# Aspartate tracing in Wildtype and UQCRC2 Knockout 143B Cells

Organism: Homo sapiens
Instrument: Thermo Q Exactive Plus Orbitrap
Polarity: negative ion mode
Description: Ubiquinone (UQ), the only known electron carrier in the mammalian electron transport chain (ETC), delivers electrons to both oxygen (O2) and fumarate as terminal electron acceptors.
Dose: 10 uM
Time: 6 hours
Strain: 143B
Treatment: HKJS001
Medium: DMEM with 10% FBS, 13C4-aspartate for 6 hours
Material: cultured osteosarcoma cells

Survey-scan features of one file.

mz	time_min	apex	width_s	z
181.086	11.63	3.3e4	34	-
157.113	11.63	2.9e4	13	-
293.997	11.63	2.4e4	36	-
75.993	11.63	2.3e4	7	-
98.023	11.65	2.0e5	69	-
99.924	11.65	1.5e5	26	-
91.029	11.65	1.1e5	19	-
120.055	11.65	1.1e5	20	-
134.035	11.65	1.0e5	6	-
130.040	11.65	9.7e4	18	-
136.050	11.65	9.4e4	7	-
92.024	11.65	8.0e4	18	-
105.044	11.65	7.9e4	15	-
150.066	11.65	6.0e4	15	-
108.019	11.65	5.2e4	9	-
146.071	11.65	5.2e4	7	-
124.050	11.65	4.9e4	10	-
81.044	11.65	4.7e4	22	-
186.077	11.65	4.6e4	6	-
110.035	11.65	4.6e4	7	-
187.061	11.65	4.4e4	7	-
189.077	11.65	4.2e4	6	-
146.035	11.65	3.6e4	6	-
140.034	11.65	3.2e4	41	-
177.021	11.65	2.5e4	15	-
157.132	11.65	2.5e4	7	-
139.039	11.65	2.4e4	10	-
73.028	11.68	1.6e5	210	-
84.008	11.68	3.3e4	93	-
154.997	11.68	3.2e4	22	-
125.034	11.68	3.1e4	9	-
108.020	11.68	2.9e4	7	-
164.107	11.68	2.5e4	19	-
105.018	11.70	3.9e4	112	-
156.907	11.70	2.4e4	12	-
125.899	11.73	6.6e4	10	-
214.188	11.73	2.8e4	13	-
211.169	11.73	2.6e4	28	-
177.902	11.73	2.4e4	9	-
99.080	11.73	2.3e4	15	-
422.087	11.73	7.6e4	18	1
144.065	11.75	2.7e4	20	-
198.149	11.75	2.6e4	9	-
108.020	11.78	3.8e4	6	-
177.091	11.78	2.5e4	6	-
147.029	11.80	3.2e4	15	-
170.899	11.80	2.9e4	44	-
113.096	11.80	2.3e4	9	-
161.008	11.83	1.1e5	18	-
125.898	11.83	5.5e4	9	-
224.915	11.83	2.5e4	7	-
150.055	11.85	2.9e4	9	-
245.030	11.85	2.7e4	20	-
206.046	11.85	2.5e4	23	-
109.028	11.87	3.1e4	32	-
237.134	11.87	2.5e4	6	-
99.019	11.90	2.8e4	12	-
126.091	11.90	2.6e4	38	-
105.054	11.90	2.3e4	15	-
157.128	11.92	6.3e4	15	-
157.116	11.92	6.1e4	25	-
177.091	11.92	2.3e4	7	-
134.035	11.95	7.2e4	15	-
125.899	11.95	5.5e4	6	-
195.138	11.95	3.2e4	15	-
144.065	11.95	2.8e4	16	-
200.173	11.97	5.0e4	240	-
194.939	11.97	4.3e4	50	-
137.096	11.97	4.2e4	87	-
132.029	11.97	3.0e4	15	-
156.907	11.97	2.6e4	9	-
137.949	11.97	2.3e4	22	-
172.976	11.97	2.3e4	10	-
165.091	11.97	2.3e4	10	-
157.129	12.00	6.3e4	26	-
125.899	12.00	5.7e4	6	-
116.034	12.00	4.0e4	79	-
206.046	12.00	2.6e4	6	-
127.050	12.00	2.5e4	28	-
99.080	12.00	2.4e4	18	-
101.023	12.02	2.3e5	28	-
196.928	12.02	4.1e4	89	-
164.115	12.02	3.2e4	82	-
211.170	12.02	3.1e4	7	-
127.896	12.02	2.6e4	18	-
141.018	12.02	2.4e4	18	-
112.998	12.02	2.3e4	12	-
161.912	12.02	2.3e4	9	-
158.943	12.04	4.4e4	76	-
133.086	12.04	3.1e4	28	-
110.974	12.04	2.8e4	20	-
99.924	12.07	1.6e5	15	-
157.115	12.07	6.3e4	9	-
116.933	12.07	3.7e4	20	-
214.926	12.07	3.1e4	23	-
72.008	12.07	2.6e4	6	-
142.094	12.07	2.5e4	9	-
162.066	12.07	2.4e4	9	-
113.034	12.07	2.3e4	19	-
157.131	12.09	3.3e4	10	-
